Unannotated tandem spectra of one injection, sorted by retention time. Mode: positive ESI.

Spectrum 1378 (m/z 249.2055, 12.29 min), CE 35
100.9425	6
114.8456	31
116.9755	6
173.0252	100
175.0408	13
193.0473	5
203.0594	8
207.9923	16
208.9645	4
221.0235	7
226.0090	3
229.1118	2
230.9106	21

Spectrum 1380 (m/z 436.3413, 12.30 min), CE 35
149.1957	5
390.4576	18
391.1400	100
394.7510	2
395.8960	2
417.9713	5
419.0649	3

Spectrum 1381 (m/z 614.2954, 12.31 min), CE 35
542.5356	16
568.2233	10
572.7125	34
578.9456	36
583.6275	21
592.0443	15
595.8834	100
596.7123	60
599.0470	33

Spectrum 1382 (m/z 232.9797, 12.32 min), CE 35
177.0052	3
191.8339	100
194.8238	3
209.8451	18
215.0913	3
217.9694	11

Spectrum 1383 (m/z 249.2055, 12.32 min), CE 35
100.8645	4
114.9533	36
117.0213	13
151.1770	4
161.0840	3
172.9835	100
174.9863	11
193.1229	7
203.0701	14
205.1414	2
207.9458	13
208.8343	6
220.9395	5
226.0127	4
231.0845	27
239.9067	5

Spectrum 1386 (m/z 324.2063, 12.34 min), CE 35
212.1034	4
268.1620	100

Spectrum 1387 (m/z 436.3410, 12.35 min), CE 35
149.0316	4
279.0490	4
391.2108	100
394.9763	5
417.8515	5
419.1220	3
421.6599	2

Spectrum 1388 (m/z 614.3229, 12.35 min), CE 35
265.3140	10
467.4673	5
478.0781	12
551.9130	9
557.5079	13
567.7330	7
568.6260	20
572.9213	26
573.9962	51
578.7700	16
588.8095	12
590.1331	19
595.0800	30
595.8366	100

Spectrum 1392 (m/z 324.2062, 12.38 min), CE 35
212.1287	4
268.1659	100

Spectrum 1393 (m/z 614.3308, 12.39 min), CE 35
223.2418	11
484.8154	7
548.5666	31
555.9423	34
556.6456	17
568.1234	43
572.5735	75
573.9265	52
576.8720	8
577.9462	26
588.6863	21
594.2131	61
595.8549	99
596.6044	100

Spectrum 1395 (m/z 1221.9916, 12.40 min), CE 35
441.1843	2
441.9470	5
554.2292	3
655.2279	6
664.4696	2
666.0774	5
746.5797	3
758.0245	2
766.0261	7
778.2379	8
779.3282	3
846.2111	3
866.1957	6
878.1115	21
879.0663	5
889.9844	18
958.3441	3
978.0941	16
979.2805	4
990.0310	52
991.2980	6
1070.3577	2
1090.1422	100
1091.0898	7

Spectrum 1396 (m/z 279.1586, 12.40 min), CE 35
149.0516	23
167.0572	17
201.1603	4
204.9045	100
233.0412	2
235.0300	4
237.1739	7
237.9326	13
261.0272	21
271.7983	3

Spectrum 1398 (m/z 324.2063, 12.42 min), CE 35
212.0631	3
268.1741	100

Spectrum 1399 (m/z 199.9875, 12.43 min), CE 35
158.9391	100
182.0134	7

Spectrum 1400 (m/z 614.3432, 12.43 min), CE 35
178.1499	9
356.1423	12
390.4244	26
496.0779	11
541.6992	6
554.9896	7
555.8874	24
556.9437	30
573.1380	24
587.8642	27
593.7393	9
595.8987	100
596.6279	5
599.1485	43
606.2237	44

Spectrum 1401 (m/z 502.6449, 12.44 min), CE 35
170.8764	21
221.0867	38
267.2636	15
281.2244	48
305.3349	8
309.7140	15
377.0728	13
440.9049	13
456.1223	70
456.8455	30
461.3976	54
462.0977	11
466.7015	16
467.5258	12
480.0475	49
482.9733	22
484.7282	100
485.3862	16
488.8648	39

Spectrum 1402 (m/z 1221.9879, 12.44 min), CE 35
475.4409	2
666.5836	3
766.1611	5
778.1397	7
865.9962	11
878.1667	14
890.1443	18
978.0312	21
979.3403	6
990.2698	40
991.2557	4
1070.2932	2
1090.1067	100
1091.3457	8
1148.0433	4

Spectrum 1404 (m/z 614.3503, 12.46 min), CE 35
301.0631	36
509.1630	47
531.7985	18
568.8090	84
570.6797	14
572.6121	100
575.4510	16
594.9885	30
596.2059	16
597.9286	16

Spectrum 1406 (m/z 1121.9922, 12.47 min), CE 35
352.0660	4
443.1323	3
454.1801	2
554.1099	5
555.2333	2
566.2733	4
666.1088	4
766.0402	7
767.0482	8
778.3260	16
779.2585	4
780.0695	5
790.1566	6
857.8864	3
878.2283	31
879.1837	7
890.0665	22
970.2445	6
971.1145	7
990.0981	100
991.3208	18
1008.1128	5

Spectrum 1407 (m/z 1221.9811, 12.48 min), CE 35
340.8600	2
655.0854	4
766.1101	2
767.0869	3
778.0091	5
866.3607	3
877.5853	2
878.2087	13
890.2200	23
978.1132	25
979.2455	6
990.2853	46
991.2446	6
1069.8196	4
1090.1278	100
1091.4734	3

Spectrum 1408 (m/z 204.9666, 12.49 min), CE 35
105.0360	6
109.1029	7
130.9436	2
132.9496	8
135.0674	3
146.9636	10
149.1217	15
158.9390	56
161.0314	36
162.8373	50
163.9897	100
173.0469	3
176.9878	27
178.8363	10
184.0073	5
187.0555	48
188.2435	4
189.0402	3
190.0228	63

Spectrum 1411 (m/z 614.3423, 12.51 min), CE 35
212.8914	9
315.1047	7
357.2405	34
399.0018	13
497.2050	62
518.0187	25
534.9540	12
567.6640	36
569.4799	54
573.0239	100
587.6855	28
595.7588	57
596.7389	52
598.0814	19
599.1505	28
604.8700	82
614.3355	35

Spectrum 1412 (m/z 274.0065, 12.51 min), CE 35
107.0675	4
126.1280	3
145.1612	3
189.0780	6
189.7787	6
200.1927	11
201.1707	2
203.2445	18
215.1592	19
218.1961	8
228.1523	5
230.2877	7
231.2449	15
233.0242	95
237.9539	7
239.1929	4
243.9916	7
246.1657	8
246.8606	6
247.7306	6
250.8511	36
252.7989	14
255.8264	100
257.9589	2
259.0658	3

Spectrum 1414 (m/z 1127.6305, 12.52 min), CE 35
1090.2704	36
1115.0542	100

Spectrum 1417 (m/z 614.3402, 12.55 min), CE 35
481.6667	11
511.5023	12
527.0757	44
529.0626	7
536.0919	15
542.7314	19
566.9153	12
568.9656	23
572.5755	18
581.8929	18
593.9447	29
595.4948	100
596.3899	27
597.0126	25
599.9432	23
601.6277	15

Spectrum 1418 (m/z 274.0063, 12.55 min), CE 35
88.9457	5
96.9293	6
120.8686	3
130.0488	3
149.9854	4
159.0627	3
160.9169	4
162.9938	10
173.1051	19
177.1051	10
178.9209	4
184.8745	3
185.9580	4
198.8384	5
201.1129	17
203.0948	6
214.0158	3
217.1740	19
227.1096	10
228.0310	9
230.0164	3
231.0653	4
231.9582	13
232.9850	100
244.9975	12
246.0287	5
250.2080	9
251.2229	13
253.0654	4
256.0229	89
257.9690	8

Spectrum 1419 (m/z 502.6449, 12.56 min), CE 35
221.2132	28
275.0682	50
280.9532	20
346.9852	15
373.9416	9
375.8915	36
386.1238	15
404.2877	12
431.0039	25
452.9106	10
456.0433	24
460.5063	19
461.1783	23
461.8837	15
473.6799	47
474.9577	14
476.4991	21
479.4958	40
484.0136	12
484.8827	100
494.3688	51

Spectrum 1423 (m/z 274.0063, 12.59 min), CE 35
83.0716	4
108.8816	3
135.0421	6
139.0577	4
141.0341	3
159.0234	6
163.0479	3
171.1360	3
177.2030	6
184.9689	2
203.1234	12
213.0922	3
215.0965	3
228.2387	7
229.9768	5
230.9905	3
232.8950	100
238.0463	5
241.0596	5
251.1985	14
257.1360	10
264.8432	9

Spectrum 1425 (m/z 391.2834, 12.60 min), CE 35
148.9891	100
150.0368	48
166.9068	27
168.0347	32
175.0928	5
213.9279	2
215.2571	5
224.0629	2
260.9698	3
279.0539	6
279.9992	25
290.3233	8
320.0259	5
337.1157	3
339.2085	3
346.1886	4
346.9852	17
348.1734	13
348.8634	26
351.1988	29
354.8494	17
363.9407	2
366.7824	17
373.9088	20
375.0049	22
380.9960	11

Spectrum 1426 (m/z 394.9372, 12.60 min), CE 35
143.0727	16
239.0269	18
246.1287	5
265.1945	38
268.7285	5
277.1812	7
292.8112	17
307.0021	14
311.0305	7
315.3108	47
333.9874	16
339.1559	84
349.3151	36
351.7123	8
354.2102	7
358.8360	18
366.7190	35
367.8062	40
368.9401	10
370.9583	18
376.8557	100
378.9284	4
379.8565	19
385.7762	10

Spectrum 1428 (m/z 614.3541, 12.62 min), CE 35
294.1572	8
542.8297	25
567.6915	24
571.2209	32
583.7602	12
588.7084	29
595.1428	100
595.9780	56
598.8711	17
599.6942	16
603.5768	15

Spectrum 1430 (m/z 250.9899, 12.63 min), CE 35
95.0409	3
99.0044	2
116.9041	10
136.0449	10
137.1029	2
151.1283	2
173.9010	9
174.9209	26
179.9986	7
181.1474	2
183.0601	2
191.2464	4
193.0423	6
195.1539	6
205.1323	5
207.0124	2
209.0007	23
209.8361	39
215.1327	3
222.0480	4
223.0487	9
228.1210	4
231.8193	2
232.9444	100
234.9103	19
244.9742	6

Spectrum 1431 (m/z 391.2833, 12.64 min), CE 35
149.1210	100
150.0202	21
166.9061	26
167.9372	9
212.2318	12
235.2211	5
260.8646	6
262.2963	3
279.1543	36
280.0718	17
292.0356	5
302.9625	8
313.3047	6
333.1773	6
347.1801	10
350.9322	19
352.0952	4
364.0256	7
367.8661	3
368.7676	8
373.7560	35
375.2626	7

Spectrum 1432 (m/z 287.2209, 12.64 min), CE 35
98.9182	3
125.0110	11
146.1079	3
159.1064	15
164.9799	3
171.0337	10
173.1753	2
174.9224	7
177.2031	5
187.0322	8
189.1101	5
189.9065	4
195.1719	8
199.1620	13
211.1855	5
211.9662	2
213.2029	8
215.0508	4
217.2399	3
222.9210	29
224.2130	12
225.0592	27
227.2490	16
229.2318	5
230.9918	8
233.1681	3
241.0310	30
246.7779	10
251.0824	4
253.0096	2
254.9692	3
256.9787	5
258.9518	5
267.2374	3
268.7273	100
270.3293	13

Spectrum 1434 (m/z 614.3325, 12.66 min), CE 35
490.9712	9
535.0483	21
538.6218	67
557.3729	11
567.8940	62
569.0617	18
569.8000	36
578.4827	60
586.8672	79
595.0945	40
596.0762	92
597.3128	100
597.9233	76

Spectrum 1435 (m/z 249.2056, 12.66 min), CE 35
101.0732	4
114.9463	35
117.0369	10
135.0054	3
160.9760	4
165.0761	2
173.0521	100
174.8358	6
178.9452	2
190.9599	4
193.2003	8
203.1024	8
205.0328	6
207.9243	8
208.9958	10
220.9804	5
230.9772	28

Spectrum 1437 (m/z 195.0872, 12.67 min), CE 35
88.9344	3
133.0652	6
138.0003	100
139.0703	3
151.1577	6
151.9618	2
153.9366	2
163.0419	2
176.8959	33
178.9250	2

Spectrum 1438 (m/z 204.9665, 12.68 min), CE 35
72.0554	2
86.9907	4
95.0080	2
109.1186	3
119.0400	4
131.1422	4
132.9464	13
135.0802	4
148.9265	28
158.9973	49
160.9882	27
162.9648	30
164.0091	100
177.0118	31
178.8641	18
180.8859	7
181.8959	7
187.0079	36
189.8003	60

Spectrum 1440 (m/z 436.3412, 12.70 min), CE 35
149.1474	4
278.7217	3
390.9733	100
395.2382	3
417.9304	2
418.7724	3

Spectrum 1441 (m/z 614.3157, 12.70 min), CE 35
357.3685	14
458.3571	41
466.7772	39
477.5660	13
522.0453	43
539.9719	30
555.3798	6
567.5715	20
569.6722	9
571.5405	9
573.1605	38
575.8121	100
578.0264	53
586.7238	52
593.6063	25
595.9796	22
598.6630	38
599.6068	16
604.8253	60

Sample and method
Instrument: LTQ-FT (Thermo Fisher Scientific)
This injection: a blank or control run
Study: LC-MS analysis of parsley
Repository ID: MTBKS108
